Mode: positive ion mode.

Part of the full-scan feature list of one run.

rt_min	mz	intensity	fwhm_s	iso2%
15.98	513.477	1.9e1	5	-
15.98	783.478	1.9e1	5	-
15.99	301.134	1.5e1	4	-
16.00	616.530	6.1e1	10	-
16.00	593.547	4.4e1	6	-
16.00	674.602	4.3e1	10	-
16.00	618.382	4.1e1	4	-
16.00	616.359	3.8e1	4	-
16.00	569.540	3.3e1	6	-
16.00	597.569	3.2e1	4	-
16.00	714.628	2.0e1	4	-
16.00	245.875	1.6e1	4	-
16.00	672.381	1.5e1	4	-
16.01	228.190	5.3e1	4	-
16.01	649.367	3.7e1	4	-
16.01	651.617	3.5e1	6	-
16.01	539.486	3.4e1	2	-
16.01	634.377	2.3e1	5	-
16.01	669.556	2.0e1	4	-
16.01	186.145	1.5e1	4	-
16.02	665.350	7.1e1	3	-
16.02	618.545	7.0e1	9	-
16.02	634.577	6.8e1	7	-
16.02	560.480	4.2e1	5	-
16.02	678.636	3.2e1	3	-
16.02	500.482	2.3e1	4	-
16.02	551.495	3.9e1	3	-
16.02	526.497	3.8e1	3	-
16.02	656.559	3.0e1	3	-
16.02	408.261	2.3e1	2	-
16.02	541.516	1.7e1	3	-
16.03	624.590	6.0e1	41	-
16.03	650.603	5.9e1	5	-
16.03	311.559	5.4e1	3	-
16.03	275.265	5.2e1	5	-
16.03	602.524	5.1e1	5	-
16.03	310.717	4.9e1	3	-
16.03	690.646	3.6e1	3	-
16.03	637.597	3.5e1	3	-
16.03	512.485	3.1e1	6	-
16.03	584.557	3.0e1	4	-
16.03	629.531	2.9e1	4	-
16.03	256.146	2.6e1	2	-
16.03	715.128	1.8e1	7	-
16.04	587.486	2.6e1	4	-
16.04	243.878	2.6e1	9	-
16.04	684.587	2.3e1	5	-
16.04	639.626	2.2e1	3	-
16.05	568.538	7.5e1	14	-
16.05	706.633	3.0e1	5	-
16.06	554.528	7.2e1	6	-
16.06	562.495	7.0e1	17	-
16.06	582.548	6.5e1	5	-
16.06	143.964	4.6e1	13	-
16.06	782.499	3.3e1	3	-
16.06	586.503	3.3e1	8	-
16.06	901.473	3.0e1	3	-
16.06	561.479	2.5e1	8	-
16.06	547.455	2.3e1	9	-
16.07	510.468	4.4e1	5	-
16.07	551.499	4.1e1	11	-
16.07	642.556	3.8e1	3	-
16.07	496.455	3.7e1	3	-
16.07	537.465	3.3e1	5	-
16.07	215.122	2.4e1	6	-
16.07	533.458	2.1e1	5	-
16.07	507.455	1.4e1	4	-
16.08	538.499	6.5e1	11	-
16.08	664.627	4.7e1	8	-
16.08	569.534	3.4e1	5	-
16.08	142.991	2.0e1	6	-
16.08	102.133	2.0e1	10	-
16.08	519.433	1.5e1	9	-
16.08	811.438	6.2e1	3	-
16.08	588.505	6.0e1	13	-
16.08	644.558	5.7e1	5	-
16.08	652.618	5.4e1	10	-
16.08	600.506	4.6e1	4	-
16.08	595.538	4.3e1	6	-
16.08	186.979	2.5e1	5	-
16.08	707.667	1.9e1	6	-
16.08	728.649	1.7e1	6	-
16.09	632.562	6.4e1	11	-
16.09	651.612	3.9e1	6	-
16.10	604.531	8.0e1	18	-
16.10	622.585	7.6e1	9	-
16.10	648.594	6.9e1	26	-
16.10	548.479	5.9e1	25	-
16.10	672.594	3.9e1	9	-
16.10	631.548	3.4e1	3	-
16.10	702.639	3.2e1	7	-
16.10	572.474	3.0e1	6	-
16.10	629.538	2.8e1	6	-
16.10	717.639	1.8e1	7	-
16.11	524.479	5.8e1	5	-
16.11	676.628	4.9e1	3	-
16.11	691.648	3.5e1	6	-
16.11	532.450	3.2e1	3	-
16.11	484.465	2.4e1	4	-
16.12	688.618	5.1e1	12	-
16.12	526.496	4.8e1	19	-
16.12	642.548	4.0e1	3	-
16.12	539.502	3.5e1	6	-
16.12	927.193	1.9e1	5	-
16.13	634.586	7.3e1	6	-
16.13	602.519	5.5e1	7	-
16.13	553.506	4.8e1	6	-
16.13	591.519	4.8e1	20	-
16.13	603.508	4.3e1	14	-
16.13	508.435	3.9e1	3	-
16.13	512.476	3.4e1	4	-
16.13	665.630	2.7e1	7	-
16.13	482.438	2.7e1	9	-
16.13	145.956	2.2e1	14	-
16.13	112.521	2.1e1	6	-
16.13	646.581	5.7e1	4	-
16.13	562.490	5.4e1	11	-
16.13	623.577	4.1e1	6	-
16.13	633.555	3.9e1	4	-
16.13	556.528	2.9e1	5	-
16.13	612.595	2.8e1	7	-
16.13	129.991	1.7e1	11	-
16.14	582.551	6.8e1	11	-
16.14	646.567	6.2e1	8	-
16.14	139.991	5.4e1	18	-
16.14	595.559	4.4e1	8	-
16.14	614.504	4.2e1	6	-
16.14	690.632	4.1e1	3	-
16.14	597.571	3.9e1	6	-
16.14	657.555	3.0e1	3	-
16.14	615.515	2.8e1	5	-
16.14	494.438	2.7e1	7	-
16.14	518.430	1.9e1	7	-
16.14	705.655	1.8e1	5	-
16.15	441.283	3.6e1	3	-
16.15	563.489	3.4e1	14	-
16.15	617.381	2.6e1	5	-
16.15	542.533	2.0e1	5	-
16.16	660.592	5.5e1	7	-
16.16	635.576	4.9e1	18	-
16.16	182.193	2.0e1	8	-
16.16	301.134	1.9e1	7	-
16.17	938.516	2.1e1	5	-
16.18	644.564	5.5e1	9	-
16.18	358.293	5.4e1	3	-
16.18	301.273	5.3e1	4	-
16.18	674.602	5.0e1	8	-
16.18	672.589	4.3e1	9	-
16.18	704.639	3.9e1	5	-
16.18	702.622	3.8e1	9	-
16.18	601.370	3.8e1	6	-
16.18	686.612	3.7e1	4	-
16.18	696.588	2.4e1	11	-
16.18	601.505	2.1e1	2	-
16.18	715.125	1.7e1	7	-
16.18	605.532	5.0e1	12	-
16.18	565.510	4.5e1	17	-
16.18	522.460	4.2e1	6	-
16.18	506.443	2.9e1	6	-
16.18	523.463	2.8e1	8	-
16.18	647.589	2.6e1	4	-
16.18	182.962	1.8e1	2	-
16.18	495.431	1.7e1	4	-
16.19	632.564	7.3e1	16	-
16.19	596.560	6.4e1	11	-
16.19	616.537	6.4e1	19	-
16.19	619.555	4.2e1	4	-
16.19	508.453	3.2e1	16	-
16.19	587.494	2.9e1	5	-
16.19	718.648	2.6e1	6	-
16.19	521.442	2.2e1	4	-
16.19	511.464	2.1e1	5	-
16.19	419.294	1.8e1	3	-
16.20	609.569	4.5e1	14	-
16.20	587.480	2.2e1	6	-
16.20	158.962	2.2e1	9	-
16.21	636.595	7.0e1	15	-
16.21	610.583	5.8e1	9	-
16.21	638.612	5.4e1	6	-
16.21	678.634	4.8e1	9	-
16.21	660.601	4.6e1	5	-
16.21	413.255	3.9e1	5	-
16.21	589.510	3.9e1	19	-
16.21	657.567	2.1e1	5	-
16.22	618.546	7.9e1	8	-
16.22	604.538	7.6e1	11	-
16.22	646.578	5.8e1	12	-
16.22	560.477	3.9e1	8	-
16.22	546.462	3.4e1	12	-
16.22	498.469	3.4e1	18	-
16.22	635.586	3.4e1	4	-
16.22	659.575	3.1e1	4	-
16.23	562.499	6.5e1	5	-
16.23	569.544	3.5e1	6	-
16.23	146.984	3.3e1	9	-
16.23	629.523	3.1e1	7	-
16.24	630.548	6.5e1	10	-
16.24	567.525	5.4e1	4	-
16.24	574.487	4.8e1	8	-
16.24	526.485	4.1e1	4	-
